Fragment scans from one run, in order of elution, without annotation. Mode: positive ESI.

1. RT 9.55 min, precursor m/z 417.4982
m/z 142.1119 / 85, 143.1460 / 75, 155.0579 / 72, 163.1594 / 89, 169.1553 / 70, 177.0426 / 84, 187.1273 / 69, 203.0515 / 82, 205.1872 / 70, 211.2156 / 84, 231.2386 / 75, 243.2074 / 79, 245.2343 / 92, 247.7249 / 72, 251.1641 / 75, 297.2585 / 67, 303.2321 / 70, 303.3326 / 82, 341.3027 / 72, 376.4235 / 77, 399.3423 / 67, 417.4952 / 100

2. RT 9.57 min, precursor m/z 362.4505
m/z 139.1050 / 61, 142.1617 / 43, 159.0126 / 92, 163.1238 / 43, 167.1267 / 42, 177.1433 / 67, 179.1955 / 100, 180.1976 / 65, 193.1435 / 64, 207.1965 / 64, 221.1892 / 39, 253.1776 / 46, 254.1508 / 45, 257.2230 / 54, 276.2496 / 41, 277.2165 / 49, 293.2296 / 54, 304.2832 / 46, 313.3530 / 46, 327.3028 / 59, 347.3044 / 54, 360.3408 / 51

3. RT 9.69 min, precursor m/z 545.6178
m/z 113.0954 / 19, 123.0798 / 22, 135.0409 / 17, 227.0222 / 18, 241.2175 / 17, 243.1783 / 23, 283.1268 / 20, 333.2607 / 17, 374.4450 / 18, 391.4345 / 19, 409.3926 / 21, 429.5132 / 20, 433.4052 / 24, 437.3868 / 19, 443.4228 / 20, 487.5011 / 20, 527.6037 / 39, 528.6049 / 39, 529.6183 / 27, 543.5441 / 25, 543.5983 / 54, 545.6210 / 100

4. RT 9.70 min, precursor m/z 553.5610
m/z 105.0212 / 20, 109.1301 / 20, 125.0863 / 20, 143.0126 / 19, 151.1959 / 20, 211.1982 / 30, 216.9968 / 22, 227.0275 / 21, 237.2337 / 23, 256.2367 / 23, 263.2713 / 26, 284.9921 / 28, 313.2778 / 100, 314.2750 / 29, 330.2949 / 20, 381.3168 / 23, 387.3469 / 20, 492.6992 / 24, 550.6633 / 21, 550.7953 / 39, 551.5238 / 42, 551.7999 / 31

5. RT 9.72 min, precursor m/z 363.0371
m/z 120.9799 / 18, 125.1331 / 22, 153.9717 / 18, 159.0106 / 100, 207.1421 / 26, 227.0244 / 28, 244.8231 / 26, 247.1645 / 17, 247.7249 / 22, 251.2115 / 42, 259.1989 / 18, 275.2692 / 21, 275.3191 / 18, 277.2231 / 19, 287.2243 / 21, 289.3060 / 20, 301.3166 / 21, 309.1916 / 20, 361.2680 / 34, 361.3031 / 32, 361.3470 / 59, 361.3846 / 88

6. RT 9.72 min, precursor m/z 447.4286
m/z 115.1110 / 11, 139.1144 / 13, 159.0139 / 15, 191.1293 / 14, 193.1372 / 13, 207.0877 / 12, 207.1622 / 16, 248.7253 / 13, 264.2092 / 13, 275.1851 / 13, 334.2425 / 12, 347.2839 / 11, 373.4135 / 14, 385.4207 / 20, 387.4436 / 12, 391.2883 / 12, 399.3500 / 14, 445.3779 / 22, 445.4121 / 41, 445.4584 / 21, 445.5048 / 30, 447.4245 / 100

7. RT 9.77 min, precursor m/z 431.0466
m/z 109.1325 / 33, 123.0052 / 34, 135.1341 / 37, 159.0145 / 100, 159.1756 / 35, 175.1237 / 39, 184.9467 / 78, 202.2230 / 32, 227.0217 / 31, 257.2151 / 31, 277.2226 / 34, 305.3116 / 37, 315.3362 / 37, 330.7763 / 38, 347.3677 / 37, 353.2914 / 45, 373.3249 / 39, 387.4110 / 33, 391.3093 / 33, 413.4351 / 36, 428.4636 / 32, 429.4456 / 62

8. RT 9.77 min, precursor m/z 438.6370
m/z 99.1099 / 93, 136.1564 / 55, 139.1550 / 57, 153.1414 / 50, 165.1369 / 51, 177.1817 / 54, 184.1131 / 59, 184.9432 / 54, 193.1476 / 50, 210.1888 / 65, 227.0315 / 63, 236.2039 / 100, 248.3072 / 51, 252.2150 / 50, 255.2175 / 50, 309.2475 / 51, 329.3551 / 79, 330.2082 / 52, 347.2898 / 55, 371.1405 / 57, 371.2784 / 79, 372.2963 / 54

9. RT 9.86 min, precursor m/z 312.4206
m/z 97.1361 / 100, 103.0842 / 37, 149.1373 / 78, 155.0084 / 35, 158.1466 / 30, 165.1409 / 95, 168.1369 / 62, 173.1342 / 50, 178.1328 / 67, 187.1654 / 78, 190.1221 / 8, 196.1704 / 50, 197.1809 / 82, 198.1912 / 73, 209.0386 / 8, 214.8470 / 62, 265.2455 / 38, 271.1554 / 72, 272.7539 / 45, 284.2433 / 25, 306.6872 / 65

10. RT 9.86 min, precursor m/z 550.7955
m/z 109.1342 / 11, 167.1627 / 10, 179.1225 / 9, 179.1613 / 10, 189.1832 / 9, 191.2366 / 10, 194.1821 / 9, 205.1958 / 14, 207.1249 / 11, 221.1893 / 10, 227.0236 / 15, 279.1752 / 13, 307.3115 / 9, 329.0662 / 10, 375.4356 / 10, 410.1985 / 12, 466.6808 / 11, 547.5892 / 9, 547.6572 / 12, 548.4988 / 17, 548.5795 / 17, 550.7967 / 100

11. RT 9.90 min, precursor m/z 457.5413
m/z 138.1558 / 34, 139.1167 / 28, 178.1143 / 25, 198.0819 / 33, 213.0478 / 29, 217.1757 / 28, 223.1593 / 26, 252.9528 / 27, 275.2523 / 27, 291.2424 / 30, 291.3206 / 28, 343.2176 / 33, 360.2917 / 28, 389.3719 / 25, 393.3784 / 28, 401.3787 / 32, 413.4704 / 26, 420.4899 / 26, 438.2531 / 28, 441.4341 / 30, 455.4122 / 33, 457.5373 / 100

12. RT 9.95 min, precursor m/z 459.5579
m/z 177.1375 / 8, 193.1540 / 7, 194.1381 / 6, 197.1972 / 8, 199.1559 / 6, 205.1441 / 7, 205.1897 / 6, 256.2430 / 6, 281.1977 / 6, 289.2659 / 6, 329.2917 / 6, 331.3324 / 7, 361.2829 / 6, 373.3681 / 6, 402.4678 / 6, 403.4123 / 7, 416.3785 / 7, 444.4977 / 7, 457.4114 / 7, 457.5020 / 11, 457.5519 / 25, 459.5632 / 100

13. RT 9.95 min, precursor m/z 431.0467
m/z 123.0768 / 13, 135.1212 / 13, 151.0778 / 17, 157.1488 / 15, 159.0119 / 63, 165.1378 / 14, 183.2022 / 15, 227.0215 / 100, 228.0262 / 26, 314.2736 / 19, 315.3013 / 16, 329.3085 / 15, 340.3845 / 16, 345.4194 / 13, 363.2981 / 15, 365.2131 / 13, 373.4604 / 13, 428.4447 / 13, 429.3281 / 13, 429.3934 / 13, 429.4355 / 18, 429.4612 / 18

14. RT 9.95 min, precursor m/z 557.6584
m/z 116.0969 / 12, 122.1379 / 12, 123.1586 / 12, 125.0990 / 12, 177.1084 / 13, 180.1678 / 15, 227.0223 / 20, 247.2770 / 12, 293.2741 / 12, 372.3034 / 12, 427.4707 / 14, 459.4136 / 14, 487.5266 / 13, 499.5466 / 12, 554.5175 / 14, 554.5511 / 24, 555.0579 / 20, 555.4441 / 12, 555.5167 / 13, 555.5560 / 19, 555.6847 / 18, 557.6660 / 100

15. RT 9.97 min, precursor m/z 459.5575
m/z 123.1625 / 22, 153.0731 / 24, 163.1281 / 23, 200.1768 / 22, 201.2004 / 24, 219.1337 / 21, 223.1443 / 26, 227.0219 / 24, 287.2495 / 21, 290.2860 / 22, 298.2623 / 22, 323.9673 / 24, 361.3560 / 22, 390.3939 / 25, 393.3728 / 23, 397.2988 / 22, 417.3962 / 28, 440.4716 / 21, 443.5009 / 36, 457.4602 / 33, 457.4765 / 43, 457.5541 / 100

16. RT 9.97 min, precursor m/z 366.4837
m/z 95.1149 / 28, 107.1235 / 31, 109.1412 / 31, 111.1529 / 39, 114.1298 / 37, 121.1399 / 64, 123.0782 / 64, 123.1603 / 36, 127.1416 / 31, 144.1833 / 100, 149.1819 / 31, 156.1843 / 33, 172.2206 / 34, 177.2221 / 32, 183.1212 / 32, 184.9466 / 47, 203.0029 / 50, 209.1433 / 28, 225.1498 / 29, 233.2285 / 39, 249.1966 / 37, 350.2986 / 28

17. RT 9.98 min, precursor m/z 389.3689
m/z 97.0955 / 48, 123.1536 / 52, 135.1230 / 58, 184.9520 / 56, 193.1511 / 55, 207.1332 / 52, 207.1675 / 66, 215.1912 / 49, 245.1659 / 57, 249.1589 / 61, 249.2624 / 60, 276.2568 / 49, 277.2352 / 52, 278.2421 / 53, 281.2817 / 58, 287.2823 / 57, 315.2950 / 56, 325.3265 / 49, 331.3100 / 51, 341.2968 / 56, 344.3595 / 62, 387.3686 / 100

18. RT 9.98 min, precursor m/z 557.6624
m/z 92.0953 / 23, 121.1423 / 28, 159.0130 / 22, 163.2018 / 22, 177.1055 / 23, 182.1501 / 28, 217.0112 / 26, 221.1654 / 25, 227.0255 / 50, 273.1913 / 24, 275.2487 / 21, 289.1926 / 37, 385.3252 / 23, 410.3906 / 22, 428.7986 / 22, 467.5318 / 23, 484.5598 / 27, 485.4496 / 22, 554.5498 / 27, 555.5948 / 28, 555.6328 / 32, 555.6617 / 100

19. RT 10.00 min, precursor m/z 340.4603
m/z 97.1013 / 70, 97.1287 / 38, 102.1244 / 43, 103.0909 / 38, 116.1432 / 41, 121.1363 / 42, 123.0784 / 48, 123.1204 / 100, 132.1180 / 52, 139.1507 / 47, 141.1041 / 45, 147.1205 / 38, 149.1797 / 41, 155.1982 / 51, 158.2025 / 45, 167.1412 / 58, 171.2188 / 42, 183.1426 / 46, 191.1671 / 46, 192.1812 / 71, 198.9900 / 49, 276.1772 / 52

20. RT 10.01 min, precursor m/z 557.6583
m/z 122.1153 / 22, 135.1600 / 26, 159.0154 / 27, 176.0104 / 29, 193.1507 / 21, 221.1830 / 21, 227.0227 / 39, 231.2777 / 21, 237.2244 / 20, 291.3211 / 21, 319.2990 / 20, 344.3001 / 20, 367.0269 / 25, 397.3580 / 24, 489.5056 / 20, 499.5624 / 31, 514.6136 / 23, 520.4868 / 20, 523.4838 / 21, 554.7628 / 20, 555.6503 / 100, 556.0925 / 27

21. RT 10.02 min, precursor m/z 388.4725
m/z 111.1145 / 77, 132.9606 / 69, 133.0020 / 68, 133.1558 / 85, 137.1754 / 90, 141.1034 / 66, 147.1850 / 68, 185.1730 / 66, 187.2155 / 60, 192.1968 / 84, 204.1378 / 60, 215.2162 / 58, 233.1633 / 84, 234.1978 / 77, 251.2197 / 69, 281.3001 / 76, 283.2464 / 66, 287.2320 / 100, 313.2466 / 58, 359.2984 / 66, 373.2595 / 60, 386.3825 / 77

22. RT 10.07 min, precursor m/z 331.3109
m/z 121.0986 / 81, 144.1004 / 87, 165.1794 / 100, 171.1469 / 68, 173.1761 / 89, 181.1314 / 22, 222.1818 / 44, 229.1666 / 68, 231.1777 / 80, 233.1734 / 70, 246.1043 / 59, 248.7186 / 63, 259.2399 / 52, 278.2706 / 80, 284.2491 / 76, 293.1844 / 56, 312.2852 / 96, 329.2997 / 33

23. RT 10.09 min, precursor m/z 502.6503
m/z 123.1625 / 73, 136.0898 / 59, 144.1420 / 67, 159.0105 / 61, 176.0867 / 56, 203.2431 / 64, 252.9802 / 95, 267.8833 / 57, 279.2339 / 58, 301.1585 / 84, 305.2796 / 61, 320.9591 / 100, 335.2619 / 61, 341.8905 / 68, 365.3867 / 70, 385.3653 / 59, 390.3752 / 58, 415.4473 / 59, 419.4368 / 57, 437.3363 / 61, 457.4276 / 68, 487.4380 / 63

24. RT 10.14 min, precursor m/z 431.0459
m/z 111.0895 / 18, 133.1191 / 17, 153.1385 / 20, 159.0105 / 100, 160.0174 / 18, 165.1395 / 29, 166.1405 / 20, 175.1598 / 19, 182.9500 / 18, 184.9342 / 18, 189.1454 / 17, 191.1614 / 19, 216.2006 / 19, 227.0217 / 23, 249.1846 / 20, 289.2290 / 20, 322.9682 / 18, 361.3135 / 20, 361.3476 / 18, 428.4590 / 20, 429.3611 / 18, 429.4093 / 19

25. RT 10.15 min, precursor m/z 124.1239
m/z 105.9804 / 26, 106.0989 / 53, 107.1046 / 100, 108.1118 / 27, 120.1170 / 39, 121.1197 / 30, 122.1298 / 36

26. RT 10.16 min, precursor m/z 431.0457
m/z 122.1368 / 20, 159.0131 / 100, 160.0174 / 22, 165.1420 / 33, 175.1625 / 18, 177.1420 / 31, 191.1642 / 30, 196.1375 / 18, 205.1821 / 18, 219.2043 / 19, 227.0198 / 28, 249.2663 / 22, 289.2391 / 22, 301.2328 / 22, 314.0202 / 19, 336.3538 / 18, 355.2913 / 19, 363.2831 / 18, 365.3048 / 23, 415.3801 / 19, 429.3554 / 25, 429.4897 / 26

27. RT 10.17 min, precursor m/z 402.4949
m/z 119.1183 / 28, 125.0934 / 9, 130.0300 / 9, 132.1199 / 31, 133.1298 / 9, 135.1546 / 9, 150.1362 / 100, 151.1402 / 14, 218.2659 / 9, 249.2160 / 11, 261.2224 / 9, 271.1299 / 10, 283.3554 / 11, 305.2153 / 9, 305.2571 / 9, 335.2048 / 10, 342.2751 / 13, 345.2423 / 10, 386.3680 / 9, 387.3546 / 10, 387.4098 / 12, 402.4966 / 63

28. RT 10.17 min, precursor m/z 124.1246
m/z 82.9803 / 28, 100.8815 / 4, 106.0972 / 35, 107.1036 / 100, 108.0994 / 22, 121.1226 / 18

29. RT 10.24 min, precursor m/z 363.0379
m/z 149.0696 / 15, 159.0158 / 45, 161.0718 / 20, 205.1831 / 14, 226.1926 / 13, 227.0306 / 13, 227.1636 / 15, 235.2122 / 13, 251.2078 / 14, 273.2483 / 17, 289.2046 / 12, 291.3256 / 15, 300.0072 / 17, 303.2579 / 22, 303.2984 / 13, 305.2435 / 14, 305.2745 / 15, 305.3123 / 21, 319.3438 / 14, 361.2887 / 36, 361.3535 / 100, 361.3960 / 69

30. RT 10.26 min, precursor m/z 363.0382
m/z 91.0038 / 12, 159.0162 / 65, 162.0693 / 15, 163.1150 / 11, 165.1091 / 11, 223.1646 / 14, 226.2528 / 11, 227.0237 / 29, 267.2200 / 11, 275.2866 / 16, 277.2724 / 13, 282.9025 / 14, 293.3286 / 11, 301.3047 / 11, 303.2583 / 11, 303.3121 / 10, 305.3032 / 14, 327.1882 / 11, 345.3715 / 11, 345.8785 / 10, 361.3530 / 55, 361.3958 / 100

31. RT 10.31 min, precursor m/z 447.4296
m/z 123.0739 / 34, 141.0939 / 31, 175.9558 / 31, 177.0559 / 28, 193.1404 / 37, 223.1586 / 31, 254.1845 / 31, 261.2300 / 28, 281.1659 / 28, 295.2250 / 32, 305.2575 / 32, 307.1663 / 28, 309.2839 / 33, 310.2928 / 31, 322.2926 / 31, 333.0545 / 30, 347.3039 / 55, 361.3698 / 30, 445.3578 / 57, 445.4011 / 100, 445.4511 / 75, 445.4856 / 60

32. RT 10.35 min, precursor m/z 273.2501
m/z 123.1575 / 43, 135.1362 / 38, 147.1560 / 43, 162.1395 / 27, 227.1832 / 48, 260.0015 / 26, 273.2472 / 100

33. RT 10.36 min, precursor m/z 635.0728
m/z 115.1071 / 11, 138.1329 / 10, 159.0105 / 29, 205.1879 / 9, 227.0203 / 100, 305.2343 / 10, 305.2676 / 9, 317.2702 / 9, 325.2222 / 10, 333.3041 / 9, 363.0501 / 13, 365.3239 / 9, 389.3951 / 9, 413.3625 / 9, 429.3867 / 9, 431.0476 / 14, 445.4912 / 10, 494.7302 / 19, 574.6536 / 13, 631.7144 / 11, 631.7595 / 11, 632.6864 / 14

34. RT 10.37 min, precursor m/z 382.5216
m/z 105.1069 / 7, 107.1227 / 8, 109.1301 / 8, 111.1102 / 7, 121.1398 / 6, 133.1348 / 14, 147.1595 / 11, 149.1762 / 8, 158.2013 / 100, 159.2052 / 9, 161.0787 / 8, 163.1925 / 6, 172.2199 / 7, 173.1828 / 7, 175.2010 / 6, 177.0665 / 8, 177.2202 / 7, 203.9631 / 7, 209.1408 / 6, 213.2280 / 7, 246.1458 / 7, 321.2847 / 7

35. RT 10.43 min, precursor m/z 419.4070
m/z 123.0801 / 14, 153.0403 / 14, 153.1043 / 13, 163.1171 / 15, 192.1973 / 26, 199.1604 / 15, 207.2008 / 14, 224.2310 / 14, 230.2668 / 15, 293.2540 / 17, 295.7394 / 14, 305.3077 / 13, 307.2864 / 13, 327.9077 / 15, 346.3589 / 15, 371.9265 / 14, 372.3656 / 14, 400.4213 / 14, 403.8421 / 15, 415.1483 / 18, 417.4442 / 21, 419.4106 / 100

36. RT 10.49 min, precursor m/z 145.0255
m/z 103.9822 / 100, 104.0569 / 8, 105.9814 / 20, 122.0008 / 39, 123.9957 / 67, 130.0999 / 25, 131.1013 / 24, 131.9955 / 57, 133.9942 / 27

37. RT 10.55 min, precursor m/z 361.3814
m/z 90.9988 / 39, 94.0950 / 38, 99.0690 / 53, 112.1076 / 40, 123.1090 / 43, 144.1243 / 50, 159.0064 / 100, 175.1933 / 38, 195.1452 / 38, 227.0170 / 37, 231.1587 / 42, 250.2077 / 43, 255.2388 / 52, 275.2725 / 58, 277.2177 / 53, 301.2744 / 47, 303.2419 / 46, 307.2320 / 39, 311.0431 / 37, 345.2827 / 37, 358.2582 / 38, 359.3440 / 38

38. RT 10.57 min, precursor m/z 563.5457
m/z 91.8820 / 15, 122.1305 / 15, 124.0827 / 13, 124.1249 / 13, 151.1863 / 14, 159.0061 / 54, 226.2584 / 14, 227.0132 / 100, 235.8366 / 13, 237.1712 / 18, 276.3353 / 18, 277.2369 / 13, 349.3108 / 14, 363.0189 / 19, 408.3457 / 13, 449.4051 / 27, 455.4051 / 14, 520.7280 / 21, 525.9758 / 15, 560.5435 / 20, 561.5013 / 36, 561.5660 / 41

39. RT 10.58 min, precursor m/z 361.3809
m/z 105.0037 / 44, 105.1016 / 57, 114.1209 / 62, 115.1096 / 43, 123.0760 / 41, 135.8266 / 41, 137.1316 / 85, 149.0962 / 50, 159.0029 / 100, 178.1327 / 53, 186.1779 / 42, 203.1606 / 49, 227.0209 / 55, 237.1375 / 43, 249.1793 / 45, 253.1160 / 43, 255.2294 / 44, 261.0978 / 49, 295.1939 / 42, 305.2468 / 47, 359.2689 / 42, 359.3555 / 42

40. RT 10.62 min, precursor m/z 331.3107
m/z 67.9016 / 14, 123.1560 / 14, 131.1248 / 13, 132.0020 / 9, 143.0925 / 12, 191.1283 / 17, 202.8408 / 3, 218.2556 / 17, 233.1790 / 11, 235.0307 / 13, 259.2269 / 12, 274.2642 / 11, 289.1293 / 14, 290.2575 / 12, 305.2451 / 12, 311.0382 / 12, 313.2961 / 13, 329.2570 / 12, 329.3048 / 21, 331.3136 / 100

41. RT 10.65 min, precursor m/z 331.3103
m/z 121.1042 / 89, 123.1235 / 98, 151.0884 / 62, 175.1339 / 96, 193.1724 / 38, 193.8619 / 21, 205.1633 / 83, 212.1790 / 62, 222.9713 / 60, 242.1982 / 87, 242.8088 / 30, 255.2023 / 17, 285.2450 / 98, 289.2223 / 62, 299.2535 / 60, 301.2125 / 100, 305.3341 / 72, 329.2668 / 70, 329.3131 / 77

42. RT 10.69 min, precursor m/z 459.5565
m/z 121.0295 / 44, 137.1769 / 67, 177.1572 / 39, 180.0220 / 36, 193.1528 / 37, 215.1843 / 39, 231.9266 / 37, 243.2056 / 39, 249.2713 / 36, 261.1957 / 35, 319.2934 / 38, 334.2986 / 39, 371.3611 / 40, 374.3861 / 37, 401.4367 / 37, 403.2774 / 35, 403.4613 / 60, 441.4135 / 38, 444.5034 / 64, 457.4467 / 66, 457.4950 / 72, 457.5283 / 100

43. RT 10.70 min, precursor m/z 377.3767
m/z 121.1522 / 96, 146.8874 / 47, 149.1444 / 47, 163.1368 / 70, 165.1182 / 47, 167.1579 / 57, 174.0814 / 50, 191.2155 / 55, 201.2049 / 57, 210.1827 / 53, 235.2077 / 61, 235.2523 / 73, 248.2823 / 49, 257.1676 / 45, 260.2283 / 51, 263.2392 / 45, 301.2534 / 61, 303.1219 / 58, 312.9736 / 66, 317.3235 / 46, 333.3203 / 53, 375.3859 / 100

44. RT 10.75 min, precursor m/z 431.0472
m/z 91.0062 / 88, 123.1129 / 40, 127.0800 / 44, 159.0112 / 100, 175.1225 / 44, 185.1747 / 37, 185.8091 / 40, 193.1877 / 38, 197.1362 / 42, 221.2160 / 41, 227.0209 / 70, 233.1921 / 50, 313.2791 / 40, 347.3676 / 38, 373.3444 / 54, 375.3740 / 39, 376.3310 / 40, 402.4909 / 43, 411.3282 / 39, 429.3841 / 53, 429.4399 / 63, 429.4606 / 65

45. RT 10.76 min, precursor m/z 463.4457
m/z 126.1371 / 10, 159.0089 / 14, 161.1419 / 10, 181.0993 / 11, 205.1502 / 11, 275.2086 / 10, 277.1766 / 10, 308.3163 / 10, 318.3409 / 11, 349.3105 / 10, 369.8795 / 10, 373.3521 / 16, 377.3159 / 10, 393.4153 / 10, 398.3725 / 10, 404.4460 / 10, 461.3513 / 14, 461.4222 / 18, 461.4679 / 21, 461.4756 / 13, 461.5627 / 16, 463.4413 / 100

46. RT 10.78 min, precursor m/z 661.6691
m/z 113.0908 / 45, 151.1680 / 45, 204.1878 / 59, 215.1253 / 48, 222.2127 / 49, 225.1422 / 69, 227.0181 / 76, 243.1504 / 43, 262.2560 / 66, 263.1994 / 46, 276.2005 / 56, 279.3054 / 45, 347.3523 / 43, 549.5050 / 48, 551.4814 / 44, 575.6772 / 43, 582.5508 / 52, 604.6735 / 44, 607.5728 / 46, 658.6637 / 54, 658.7577 / 48, 659.7252 / 100

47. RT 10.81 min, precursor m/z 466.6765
m/z 92.8644 / 42, 130.0316 / 48, 134.1008 / 49, 135.0428 / 44, 148.1176 / 46, 149.1805 / 53, 151.1537 / 45, 162.1484 / 51, 176.1557 / 45, 181.1412 / 48, 195.1530 / 100, 218.2228 / 46, 235.2039 / 46, 259.3155 / 43, 267.2029 / 54, 279.1963 / 45, 293.3363 / 49, 293.9571 / 66, 305.2641 / 45, 363.3513 / 49, 463.4546 / 63, 464.4418 / 68

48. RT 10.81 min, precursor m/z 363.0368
m/z 107.0729 / 10, 124.1107 / 12, 159.0078 / 50, 196.1525 / 10, 200.0494 / 12, 227.0124 / 23, 247.2065 / 13, 251.1956 / 12, 267.1921 / 12, 273.0149 / 13, 302.2253 / 10, 303.2400 / 10, 315.2700 / 14, 319.2763 / 10, 334.3123 / 10, 340.8622 / 11, 345.3060 / 14, 360.3196 / 11, 361.2456 / 10, 361.2840 / 28, 361.3432 / 28, 361.3712 / 100

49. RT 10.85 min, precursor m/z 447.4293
m/z 90.9981 / 31, 111.1352 / 38, 171.1114 / 31, 172.1675 / 31, 179.0355 / 36, 181.0332 / 31, 188.9951 / 30, 224.1864 / 37, 237.1711 / 31, 249.2086 / 33, 277.2559 / 30, 291.2853 / 36, 314.2892 / 34, 319.3068 / 32, 335.2599 / 37, 365.9935 / 31, 387.4028 / 38, 393.3313 / 42, 445.3660 / 90, 445.3984 / 58, 445.4446 / 44, 445.4843 / 100

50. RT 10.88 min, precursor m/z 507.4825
m/z 109.1336 / 12, 123.0790 / 13, 127.1127 / 12, 162.1501 / 12, 183.1841 / 12, 193.1358 / 12, 235.1963 / 12, 238.1761 / 13, 246.1893 / 12, 253.2442 / 13, 297.1757 / 12, 307.2515 / 12, 336.3149 / 12, 347.3922 / 13, 352.9906 / 12, 451.9254 / 13, 481.9580 / 17, 504.5172 / 22, 504.6570 / 14, 505.4238 / 20, 505.4765 / 100, 505.5856 / 19

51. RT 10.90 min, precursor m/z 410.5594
m/z 97.0956 / 96, 123.1532 / 86, 129.0857 / 70, 139.1125 / 64, 156.1817 / 77, 162.9844 / 75, 177.1781 / 70, 180.1685 / 68, 181.1370 / 70, 190.1593 / 75, 191.1928 / 70, 223.1623 / 79, 235.1810 / 80, 239.1536 / 75, 253.1806 / 70, 257.1869 / 71, 269.2933 / 84, 291.2454 / 82, 307.2516 / 100, 345.2663 / 70, 345.2959 / 68, 371.2654 / 82

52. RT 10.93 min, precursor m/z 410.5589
m/z 58.9070 / 35, 111.1160 / 36, 113.0928 / 45, 124.0771 / 35, 149.1268 / 34, 158.2002 / 100, 164.1288 / 44, 165.1325 / 42, 180.1621 / 38, 181.1707 / 43, 219.1970 / 42, 221.1379 / 36, 237.1805 / 36, 245.2986 / 39, 263.1607 / 44, 271.2098 / 43, 279.2437 / 34, 282.2286 / 35, 321.2617 / 42, 341.3268 / 42, 348.1267 / 42, 370.3525 / 53

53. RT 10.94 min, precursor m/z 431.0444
m/z 91.0062 / 15, 115.0861 / 15, 137.0986 / 13, 141.0515 / 13, 149.1840 / 14, 159.0077 / 100, 163.1523 / 14, 172.1695 / 15, 207.1137 / 13, 215.0807 / 17, 217.0146 / 14, 227.0205 / 18, 233.1860 / 13, 235.2029 / 15, 263.2039 / 14, 288.2842 / 12, 319.2751 / 13, 371.4153 / 12, 373.4032 / 13, 415.4305 / 14, 429.3510 / 14, 429.4459 / 26

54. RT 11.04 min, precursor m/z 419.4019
m/z 116.0856 / 15, 149.0699 / 19, 167.1505 / 20, 195.1658 / 15, 217.2252 / 17, 229.1432 / 16, 231.2572 / 16, 235.1997 / 16, 241.2394 / 19, 251.2433 / 16, 263.1944 / 15, 263.2526 / 16, 277.2219 / 18, 331.3157 / 15, 333.3295 / 15, 347.2856 / 15, 358.7628 / 16, 371.3466 / 24, 397.6847 / 17, 417.3674 / 19, 417.4162 / 26, 419.3986 / 100

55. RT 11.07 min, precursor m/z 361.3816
m/z 90.9998 / 42, 99.1098 / 38, 156.9674 / 37, 159.0102 / 100, 171.7985 / 43, 181.0350 / 39, 195.1570 / 50, 227.0190 / 89, 247.2647 / 36, 257.1872 / 47, 262.2265 / 42, 283.9716 / 41, 291.2082 / 39, 295.2407 / 45, 301.2563 / 40, 305.2633 / 39, 307.2418 / 33, 319.2437 / 42, 333.1554 / 38, 335.3279 / 33, 359.2951 / 37, 359.3252 / 39

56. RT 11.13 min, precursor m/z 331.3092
m/z 108.1104 / 12, 109.1352 / 10, 119.1619 / 5, 133.1449 / 15, 134.0767 / 10, 138.1591 / 24, 175.0891 / 12, 195.1355 / 12, 205.2393 / 13, 246.3116 / 12, 263.2045 / 11, 270.2193 / 6, 274.8030 / 10, 275.2387 / 8, 277.2104 / 9, 298.2619 / 14, 329.2867 / 18, 329.3264 / 10, 331.3072 / 100

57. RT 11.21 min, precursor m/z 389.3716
m/z 138.0663 / 30, 169.1725 / 31, 179.0387 / 40, 187.0906 / 25, 189.0368 / 30, 223.1570 / 29, 229.1379 / 28, 233.1870 / 30, 255.2191 / 28, 259.2029 / 31, 303.3088 / 33, 323.3468 / 26, 327.0655 / 29, 329.2572 / 28, 331.2436 / 36, 331.2689 / 44, 333.2572 / 41, 333.2915 / 31, 371.3238 / 45, 374.9495 / 33, 387.3169 / 56, 387.3543 / 100

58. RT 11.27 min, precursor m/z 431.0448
m/z 80.9108 / 14, 123.0808 / 13, 123.1531 / 12, 159.0084 / 100, 159.1529 / 13, 160.0179 / 20, 163.0409 / 15, 189.0363 / 12, 191.0531 / 12, 227.0122 / 32, 241.2213 / 11, 275.2421 / 13, 277.2635 / 12, 311.3834 / 11, 320.6823 / 13, 343.3064 / 12, 362.2933 / 12, 373.4329 / 22, 375.3622 / 12, 379.3257 / 11, 389.4209 / 12, 429.3790 / 13

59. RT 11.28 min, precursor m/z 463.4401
m/z 123.1338 / 18, 192.1910 / 15, 239.1668 / 17, 251.1617 / 15, 253.2195 / 25, 259.2123 / 24, 265.2170 / 15, 277.2303 / 15, 290.2180 / 18, 308.3247 / 16, 363.4043 / 18, 373.3575 / 17, 375.3569 / 20, 389.3547 / 16, 394.3304 / 16, 418.3904 / 15, 422.4103 / 16, 442.2665 / 16, 461.4188 / 35, 461.4524 / 24, 461.5006 / 39, 463.4371 / 100

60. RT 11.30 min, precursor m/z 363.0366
m/z 90.9432 / 12, 105.1035 / 11, 159.0149 / 63, 165.1017 / 12, 193.1398 / 11, 198.2271 / 11, 205.1811 / 21, 220.2043 / 11, 227.0252 / 29, 235.1947 / 12, 241.2422 / 14, 261.2316 / 12, 273.2674 / 13, 277.3065 / 11, 293.2746 / 12, 295.2837 / 12, 297.2151 / 11, 343.3359 / 11, 345.2557 / 11, 361.2611 / 11, 361.3523 / 80, 361.3899 / 100

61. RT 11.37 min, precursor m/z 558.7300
m/z 159.0174 / 9, 203.1673 / 8, 216.9816 / 13, 218.9876 / 11, 227.0163 / 16, 237.1748 / 8, 279.2409 / 10, 287.2369 / 9, 299.0104 / 8, 305.3350 / 9, 309.2257 / 9, 323.2418 / 9, 359.3634 / 8, 359.4033 / 8, 374.2514 / 8, 427.3325 / 8, 461.5337 / 9, 483.5123 / 10, 532.9935 / 9, 555.6442 / 10, 557.0161 / 12, 558.7245 / 100

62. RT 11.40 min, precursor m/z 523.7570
m/z 121.1364 / 9, 123.0741 / 6, 151.1971 / 7, 166.1080 / 7, 185.0326 / 5, 191.1635 / 5, 225.2862 / 6, 281.2533 / 6, 314.7524 / 6, 351.2429 / 6, 432.5002 / 6, 481.4092 / 7, 482.4022 / 11, 486.4984 / 7, 490.5576 / 11, 511.0709 / 7, 520.7446 / 26, 521.4785 / 12, 521.5682 / 10, 521.6047 / 7, 521.7517 / 42, 523.7629 / 100

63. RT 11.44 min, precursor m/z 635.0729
m/z 91.0074 / 7, 127.1115 / 7, 159.0138 / 17, 163.1570 / 7, 193.1447 / 6, 197.2453 / 6, 227.0199 / 100, 256.2051 / 7, 295.0269 / 8, 308.2197 / 7, 335.3172 / 7, 343.3359 / 7, 352.9997 / 8, 363.0406 / 18, 363.0819 / 6, 431.0454 / 15, 465.3878 / 6, 521.7647 / 7, 632.5757 / 7, 632.7396 / 8, 633.4760 / 8, 633.5699 / 9

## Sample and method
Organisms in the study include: Acropora, Porites
MS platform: maXis
Sample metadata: setting: Vostok island; material: coral or algae tissue disc; method: maXis qTOF positive mode; transect sample: E; extract: 70% methanol
Title: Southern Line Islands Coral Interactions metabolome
